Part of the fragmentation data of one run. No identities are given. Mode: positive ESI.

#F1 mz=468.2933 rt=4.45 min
Vs [>70%]	103.077, 117.092
S [30-70%]	133.086, 147.104, 246.150, 253.155
M [10-30%]	89.063, 121.081, 161.119, 177.108, 178.111, 180.103, 191.130, 237.153, 246.000, 268.162, 275.187, 328.877, 341.075, 386.105, 388.897, 465.934

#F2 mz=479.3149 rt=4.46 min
Vs [>70%]	103.076
S [30-70%]	147.102, 177.111
M [10-30%]	89.062, 105.073, 117.090, 118.090, 131.066, 151.083, 158.093, 162.107, 199.124, 221.135, 273.060, 279.183, 365.842, 396.094, 411.258, 447.258, 448.272, 477.203, 477.279

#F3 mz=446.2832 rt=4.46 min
Vs [>70%]	133.087, 147.103
S [30-70%]	89.060, 103.076, 165.101, 205.140, 218.098, 234.938, 250.179, 251.130, 289.159, 303.174, 307.149, 313.787, 319.107, 327.342, 342.825, 343.118, 352.867, 369.894, 372.323, 389.900

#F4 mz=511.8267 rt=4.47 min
Vs [>70%]	103.076
M [10-30%]	117.092, 133.087, 147.101, 175.093, 191.124, 199.093, 224.135, 253.169, 498.494, 507.500, 509.295
W [<10%]	161.117, 180.107, 206.133, 223.159, 249.169, 376.244, 451.481, 459.523, 499.306, 500.525

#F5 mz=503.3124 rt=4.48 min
Vs [>70%]	103.075
S [30-70%]	117.091, 133.085, 147.101, 177.111
M [10-30%]	89.061, 118.096, 135.102, 161.116, 184.122, 191.126, 202.101, 209.110, 209.127, 231.112, 246.142, 271.151, 297.191, 375.835, 394.733, 429.265, 488.822

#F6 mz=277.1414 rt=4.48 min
Vs [>70%]	277.141
W [<10%]	147.081, 171.037, 179.048, 201.046, 219.055, 226.966, 247.913, 249.063, 250.908, 258.246, 267.091, 269.918

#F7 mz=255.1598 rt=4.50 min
Vs [>70%]	255.160
S [30-70%]	195.139, 232.935
M [10-30%]	97.062, 117.069, 185.153, 196.147, 200.918, 236.957, 236.993
W [<10%]	195.869

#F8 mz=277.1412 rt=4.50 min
Vs [>70%]	219.056, 277.141
S [30-70%]	201.049, 248.942
M [10-30%]	144.054, 161.139, 221.929, 238.958, 243.182, 267.948, 275.194
W [<10%]	260.985

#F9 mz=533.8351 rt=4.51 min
Vs [>70%]	103.075
S [30-70%]	147.101, 177.110
M [10-30%]	89.062, 104.078, 117.093, 133.085, 161.120, 165.103, 180.110, 191.126, 224.196, 239.143, 290.178, 435.272, 500.441, 533.842
W [<10%]	179.132, 320.182, 397.010, 517.882, 522.877

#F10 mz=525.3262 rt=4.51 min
Vs [>70%]	147.100
S [30-70%]	89.058, 117.091, 118.094, 177.116
M [10-30%]	101.058, 103.075, 132.106, 146.090, 246.145, 265.166, 335.814, 339.866, 346.897, 347.089, 359.860, 377.796, 395.139, 410.801, 491.766, 520.418, 523.276

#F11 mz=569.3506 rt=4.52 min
Vs [>70%]	103.076, 147.103, 161.118
S [30-70%]	87.043, 117.092, 133.085, 177.112
M [10-30%]	133.111, 148.108, 191.128, 195.112, 217.125, 233.135, 235.147, 247.129, 300.160, 361.191, 371.220, 390.222, 552.374, 566.657, 567.295

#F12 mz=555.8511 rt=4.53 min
Vs [>70%]	103.074
S [30-70%]	555.847
M [10-30%]	87.043, 103.094, 117.086, 133.088, 147.102, 161.063, 161.123, 177.114, 231.145, 253.162, 279.182, 297.192, 297.930, 303.227, 319.173, 331.217, 360.142, 391.223, 395.223, 403.232

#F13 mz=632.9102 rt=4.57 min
Vs [>70%]	103.075
S [30-70%]	133.085, 147.098, 177.110, 224.140, 507.120, 577.959
M [10-30%]	89.055, 117.091, 131.110, 137.010, 161.115, 261.159, 269.103, 278.859, 337.102, 400.666, 417.072, 477.291, 595.321, 628.725, 631.299

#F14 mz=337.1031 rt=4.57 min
Vs [>70%]	337.106
M [10-30%]	129.095, 143.096, 223.880, 257.885, 299.111, 299.175, 317.116, 318.118, 335.175
W [<10%]	254.875, 274.108, 291.203

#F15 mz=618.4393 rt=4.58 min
Vs [>70%]	618.440
S [30-70%]	133.087
M [10-30%]	103.075, 118.092, 129.069, 139.051, 209.136, 219.121, 237.049, 471.231, 485.439, 556.043, 577.346, 591.735
W [<10%]	103.088, 211.078, 363.197, 407.855, 450.453, 540.001, 585.543, 599.319

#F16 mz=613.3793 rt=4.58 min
Vs [>70%]	103.076, 117.091, 147.103
S [30-70%]	104.109, 133.084, 168.083, 265.153, 315.187, 344.313, 380.834, 390.464, 414.830, 421.827, 459.843, 486.264, 532.760, 540.898, 561.250, 580.169, 586.256, 590.282, 591.180

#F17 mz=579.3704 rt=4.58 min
Vs [>70%]	579.370
M [10-30%]	133.085, 449.849
W [<10%]	107.085, 117.094, 131.107, 173.098, 269.921, 284.014, 329.139, 350.866, 388.891, 393.239, 404.032, 407.851, 456.803, 465.096, 494.299, 516.339, 533.279, 542.195, 577.861

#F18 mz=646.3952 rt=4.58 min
Vs [>70%]	161.117
S [30-70%]	101.065, 103.074, 147.096, 148.107, 177.113, 536.786, 545.761, 546.037, 597.742, 643.893, 644.009, 644.399
M [10-30%]	115.076, 117.090, 135.081, 149.067, 195.113, 299.103, 371.879, 576.531, 644.765

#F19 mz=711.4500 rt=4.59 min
Vs [>70%]	711.450
M [10-30%]	103.075
W [<10%]	117.092, 133.087, 147.107, 190.111, 205.139, 285.173, 321.893, 350.113, 389.204, 495.277, 511.678, 515.376, 541.233, 575.815, 581.329, 635.007, 674.446, 707.967, 709.425, 709.923

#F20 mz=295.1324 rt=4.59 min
Vs [>70%]	211.076
M [10-30%]	93.072, 95.130, 97.099, 127.076, 141.095, 189.117, 212.078, 284.897, 293.136
W [<10%]	171.144, 184.079, 229.125, 230.930, 237.084, 242.899, 250.925, 258.957, 281.736, 281.807

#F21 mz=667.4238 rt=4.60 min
Vs [>70%]	667.423
W [<10%]	89.060, 105.088, 117.098, 140.093, 177.110, 251.182, 287.108, 428.070, 428.221, 429.792, 431.131, 434.815, 473.255, 489.807, 553.778, 630.890, 654.659, 664.459, 665.291, 665.388, 665.901

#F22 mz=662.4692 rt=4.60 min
Vs [>70%]	662.475
M [10-30%]	117.098, 209.079, 286.055, 339.261, 449.312, 454.312, 532.277, 537.801, 581.841
W [<10%]	133.094, 165.020, 281.702, 390.251, 393.039, 486.012, 530.288, 581.461, 585.648, 617.911, 635.410, 660.904

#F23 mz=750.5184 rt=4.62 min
Vs [>70%]	750.514
M [10-30%]	103.074, 199.147, 307.288, 365.281, 631.029, 665.725, 707.567
W [<10%]	119.093, 171.102, 177.121, 217.124, 232.102, 265.159, 434.835, 536.783, 536.929, 550.888, 674.124, 694.996, 725.539, 731.524

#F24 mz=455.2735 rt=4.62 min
Vs [>70%]	455.271
M [10-30%]	103.077, 147.101, 452.806
W [<10%]	89.059, 117.092, 145.090, 157.025, 187.118, 202.117, 209.138, 213.174, 219.109, 260.169, 285.359, 340.806, 436.017, 449.284, 452.260, 452.288, 452.768, 453.287

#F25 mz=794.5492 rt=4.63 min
Vs [>70%]	794.545
S [30-70%]	365.278
M [10-30%]	117.092, 147.105, 338.741, 366.280, 554.870
W [<10%]	103.077, 131.109, 219.050, 236.067, 255.109, 301.118, 373.117, 399.244, 443.776, 488.746, 503.303, 505.317, 526.775, 546.300, 672.215

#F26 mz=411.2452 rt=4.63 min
Vs [>70%]	411.248
M [10-30%]	103.075, 133.086, 219.130, 231.141, 233.115, 262.104, 276.930, 289.162, 344.012, 362.867, 370.883, 374.375, 397.455, 408.738, 409.177, 409.239
W [<10%]	117.089, 329.170, 381.171, 389.893, 409.336

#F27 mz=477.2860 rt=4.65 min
Vs [>70%]	477.286
M [10-30%]	103.075, 117.091, 147.102, 177.114, 202.115, 474.296, 474.790
W [<10%]	100.044, 133.084, 158.093, 161.115, 191.128, 224.133, 260.156, 270.141, 426.158, 434.082, 467.980, 475.268, 475.309, 475.783

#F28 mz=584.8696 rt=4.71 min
Vs [>70%]	103.076
S [30-70%]	117.093, 133.086, 147.103, 161.117, 470.063, 521.283, 550.318
M [10-30%]	139.131, 173.103, 181.100, 224.129, 229.149, 245.137, 297.194, 350.880, 385.236, 470.288, 475.311, 513.821, 540.030, 567.340

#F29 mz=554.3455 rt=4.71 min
Vs [>70%]	103.077, 117.093, 147.102
S [30-70%]	131.107, 175.130, 177.110, 177.127, 363.845, 367.753, 402.792, 456.430, 539.310
M [10-30%]	134.089, 237.174, 239.136, 257.164, 275.164, 386.175, 454.182, 521.310, 534.828, 551.340

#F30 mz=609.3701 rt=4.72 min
Vs [>70%]	609.362
M [10-30%]	103.077, 606.855, 606.886
W [<10%]	89.057, 117.092, 118.093, 145.082, 147.101, 161.114, 177.119, 215.130, 322.885, 387.242, 413.213, 429.176, 462.897, 516.962, 523.808, 524.857, 606.355, 607.388

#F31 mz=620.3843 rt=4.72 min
Vs [>70%]	103.075
S [30-70%]	89.058, 117.095, 133.085, 134.092, 147.100, 161.118, 370.771, 537.324, 593.367, 601.320
M [10-30%]	87.080, 173.031, 205.156, 265.169, 272.122, 290.170, 332.197, 526.491, 536.788, 566.979, 618.345

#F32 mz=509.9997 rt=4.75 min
Vs [>70%]	177.112, 507.498
S [30-70%]	103.075, 133.086, 180.104, 498.496
M [10-30%]	147.105, 162.119, 174.105, 175.096, 199.094, 202.117, 248.055, 249.926, 277.209, 302.133, 357.324, 395.484, 395.975, 458.485, 507.990, 508.321

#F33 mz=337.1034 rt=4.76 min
Vs [>70%]	337.105
S [30-70%]	335.301
M [10-30%]	96.086, 191.056, 193.052, 204.091, 240.101, 240.881, 245.876, 277.142, 294.941, 295.136, 297.898, 299.081, 314.064, 324.021, 335.172
W [<10%]	260.113, 264.867, 272.902, 299.262, 335.221

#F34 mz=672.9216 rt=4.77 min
Vs [>70%]	147.107, 161.060, 162.062, 223.167, 327.202, 435.343, 457.803, 497.257, 549.279, 591.376, 595.265, 612.394, 634.284, 640.783, 671.318
S [30-70%]	103.074, 131.118, 232.128, 350.865, 609.351, 637.288, 670.440

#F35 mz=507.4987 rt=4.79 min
Vs [>70%]	498.496, 507.503
S [30-70%]	161.066, 213.046, 253.169, 265.160, 295.071, 309.149, 383.339, 387.875, 420.881, 451.484, 456.964, 472.878, 492.052, 495.263, 497.951, 505.337
M [10-30%]	258.967, 360.871, 379.382, 491.550

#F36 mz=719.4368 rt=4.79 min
Vs [>70%]	89.056, 261.154, 428.876, 716.947
S [30-70%]	103.074, 147.103, 237.886, 238.875, 250.109, 251.121, 253.188, 311.212, 363.063, 395.281, 518.309, 535.490, 574.388, 602.920, 628.844, 659.768, 679.409, 716.403

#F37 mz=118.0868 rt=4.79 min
Vs [>70%]	118.088
M [10-30%]	100.032

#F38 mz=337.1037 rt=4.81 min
Vs [>70%]	337.107
M [10-30%]	168.864, 210.158, 242.919, 283.891, 292.911, 303.313, 309.148, 309.861, 317.290, 328.175, 335.293
W [<10%]	111.065, 231.087, 237.989, 243.048, 294.932, 316.882, 335.214

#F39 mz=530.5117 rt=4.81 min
Vs [>70%]	507.499, 528.322
S [30-70%]	285.844, 498.484, 528.823
M [10-30%]	124.082, 133.086, 147.107, 191.127, 225.052, 270.116, 277.119, 283.094, 397.852, 399.863, 454.922, 462.694, 491.124, 498.517, 507.990, 510.002, 518.999

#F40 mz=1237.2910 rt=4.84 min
Vs [>70%]	316.283
S [30-70%]	317.287
M [10-30%]	280.264, 298.274
W [<10%]	274.938, 281.275, 299.274, 318.289, 419.234, 565.474, 692.822, 873.646, 879.975, 966.905, 984.240, 1034.040, 1131.339, 1141.638, 1151.393, 1181.085, 1201.417, 1227.566

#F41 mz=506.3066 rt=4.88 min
Vs [>70%]	506.306
S [30-70%]	103.076
M [10-30%]	117.091, 133.086, 147.102, 498.500, 503.830
W [<10%]	89.059, 118.091, 161.114, 175.134, 177.113, 178.112, 191.129, 221.128, 224.132, 281.196, 315.175, 373.227, 403.226, 447.263, 504.307

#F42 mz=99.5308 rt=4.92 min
Vs [>70%]	88.022, 97.029

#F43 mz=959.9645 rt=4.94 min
Vs [>70%]	959.965
M [10-30%]	712.765
W [<10%]	89.057, 111.080, 192.082, 205.080, 221.117, 281.114, 339.119, 428.025, 471.351, 506.832, 550.678, 567.233, 597.690, 696.494, 710.361, 750.285, 774.214, 811.368, 896.620, 957.993

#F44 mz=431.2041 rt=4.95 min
Vs [>70%]	133.067
S [30-70%]	297.137
M [10-30%]	108.996, 134.066, 134.083, 153.091, 162.986, 191.125, 194.018, 207.118, 211.097, 242.960, 249.182, 271.126, 277.197, 298.135, 305.343, 310.970, 317.215, 350.969, 381.190, 383.450

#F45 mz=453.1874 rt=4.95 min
Vs [>70%]	453.188
M [10-30%]	133.086, 207.058, 227.128, 229.026, 253.179, 324.220, 388.899, 424.357, 450.755
W [<10%]	119.097, 246.141, 291.213, 295.168, 308.195, 319.113, 328.826, 333.191, 369.866, 405.852, 415.233, 434.310

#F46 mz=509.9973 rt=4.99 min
Vs [>70%]	507.491
S [30-70%]	455.306, 498.516
M [10-30%]	164.074, 191.129, 199.075, 220.053, 266.927, 284.177, 333.121, 341.134, 342.182, 359.869, 359.945, 397.862, 404.474, 428.830, 451.501, 451.906, 454.845, 489.995, 503.770

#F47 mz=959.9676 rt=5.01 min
Vs [>70%]	959.965
M [10-30%]	373.086, 514.761, 523.441, 585.718, 704.709, 772.607, 783.419, 806.654, 956.551
W [<10%]	177.116, 289.156, 333.192, 480.182, 489.779, 652.796, 873.487, 889.293, 898.591, 908.620, 921.639, 937.147

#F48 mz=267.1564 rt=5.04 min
Vs [>70%]	267.157
M [10-30%]	244.953
W [<10%]	248.942, 248.996, 249.150, 264.049

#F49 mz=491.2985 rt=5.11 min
Vs [>70%]	491.303
M [10-30%]	103.075, 117.092, 488.284, 488.831
W [<10%]	118.096, 131.106, 134.088, 162.128, 177.111, 203.090, 225.134, 231.138, 238.148, 239.150, 324.706, 390.351, 401.197, 425.765, 453.318, 489.026, 489.336

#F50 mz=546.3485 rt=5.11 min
Vs [>70%]	103.073, 117.089, 177.110
S [30-70%]	89.058, 133.085, 175.131, 509.479, 544.807
M [10-30%]	99.081, 101.093, 129.088, 191.128, 195.092, 219.172, 221.146, 225.189, 264.185, 279.241, 322.794, 323.207, 420.897, 479.288

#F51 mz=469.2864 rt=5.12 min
Vs [>70%]	469.285
S [30-70%]	117.092
M [10-30%]	103.073, 466.778, 467.295
W [<10%]	89.066, 99.080, 103.095, 118.096, 131.072, 133.087, 147.102, 147.122, 161.113, 209.121, 281.178, 332.934, 390.025, 401.234, 425.264, 446.227, 466.269

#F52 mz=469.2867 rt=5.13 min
Vs [>70%]	469.287
M [10-30%]	103.078
W [<10%]	107.075, 131.107, 133.086, 143.146, 147.102, 167.100, 175.133, 209.128, 211.132, 235.182, 238.140, 241.141, 277.123, 287.165, 333.197, 369.861, 411.112, 436.258, 439.802, 467.280

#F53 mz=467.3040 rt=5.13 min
Vs [>70%]	117.093, 161.117, 177.114
S [30-70%]	87.044, 89.063, 103.075, 133.088, 147.099, 148.104, 179.124, 195.130, 213.108, 231.148, 299.187, 336.883, 369.386, 372.920, 386.383, 421.225, 458.118, 463.301, 465.280

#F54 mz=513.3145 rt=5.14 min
Vs [>70%]	513.313
M [10-30%]	89.057, 117.090, 147.099, 451.498
W [<10%]	161.114, 249.099, 257.143, 267.105, 306.669, 345.783, 368.874, 423.845, 427.879, 430.419, 432.745, 458.270, 484.065, 493.313, 507.522, 510.305, 511.363

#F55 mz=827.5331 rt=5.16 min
Vs [>70%]	827.533
W [<10%]	117.091, 133.086, 199.090, 283.186, 310.206, 415.247, 460.307, 462.927, 480.161, 502.096, 545.862, 596.229, 601.013, 672.719, 747.953, 758.232, 797.826, 798.072, 808.918, 823.571, 825.973

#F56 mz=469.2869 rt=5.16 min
Vs [>70%]	103.075, 136.120, 180.103, 222.157, 253.156, 345.196, 391.023, 461.389, 466.811
S [30-70%]	89.061, 263.084, 290.169, 331.079, 332.849, 343.954, 347.106, 350.140, 431.315, 433.233, 461.279, 466.283, 467.277

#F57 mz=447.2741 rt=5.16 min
Vs [>70%]	447.268
M [10-30%]	105.031, 125.089, 147.103, 194.154, 271.918, 289.164, 314.882, 315.111, 360.862, 363.196, 389.968, 392.813, 417.836, 417.919, 418.955, 419.414, 420.833, 427.344, 444.271, 444.769, 445.134

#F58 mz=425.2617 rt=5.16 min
Vs [>70%]	425.262
S [30-70%]	396.869, 423.255
M [10-30%]	107.071, 125.055, 134.087, 175.133, 233.899, 248.086, 271.899, 293.165, 314.844, 329.829, 334.178, 342.822, 346.030, 364.185, 366.880, 394.852, 397.346, 403.115, 408.274

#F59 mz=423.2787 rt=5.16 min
Vs [>70%]	161.122
S [30-70%]	117.092, 131.109, 133.090, 143.102, 143.118, 205.142, 211.010, 221.138, 238.173, 239.150, 245.051, 249.171, 258.141, 277.937, 293.190, 365.228, 368.868, 369.252, 403.717, 404.839, 419.259

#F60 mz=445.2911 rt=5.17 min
Vs [>70%]	191.130, 314.852
S [30-70%]	103.075, 139.100, 147.102, 178.120, 207.053, 209.026, 209.124, 226.852, 232.146, 245.153, 251.123, 280.128, 283.352, 287.136, 287.336, 361.049, 361.188, 401.244, 430.369, 443.294

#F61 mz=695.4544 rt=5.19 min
Vs [>70%]	695.454
M [10-30%]	177.112, 437.195, 438.201
W [<10%]	87.048, 101.057, 104.080, 133.085, 147.103, 221.139, 241.107, 249.109, 316.967, 443.052, 500.284, 515.475, 525.807, 534.282, 582.688, 604.063, 693.523, 693.947

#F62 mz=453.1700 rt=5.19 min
Vs [>70%]	453.169
W [<10%]	103.075, 113.060, 133.088, 177.114, 202.113, 208.783, 210.132, 223.154, 227.132, 233.071, 249.166, 265.174, 275.168, 276.844, 295.842, 303.129, 417.249, 426.830, 432.872, 433.835, 437.160

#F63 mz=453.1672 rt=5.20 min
Vs [>70%]	453.168
M [10-30%]	245.065
W [<10%]	117.094, 119.083, 130.094, 149.114, 161.108, 177.122, 195.091, 219.158, 244.134, 247.085, 249.222, 277.157, 315.905, 334.853, 370.883, 373.224, 378.213, 391.230, 395.830, 410.841

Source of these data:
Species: Homo sapiens
Acquired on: maXis
Method: C18 reverse phase, ESI positive, maXis
Clinical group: healthy
Extract: ethanol-water 1:1
Material: facial skin swab
Study: Shiseido skin samples
Tags: skin, beauty products
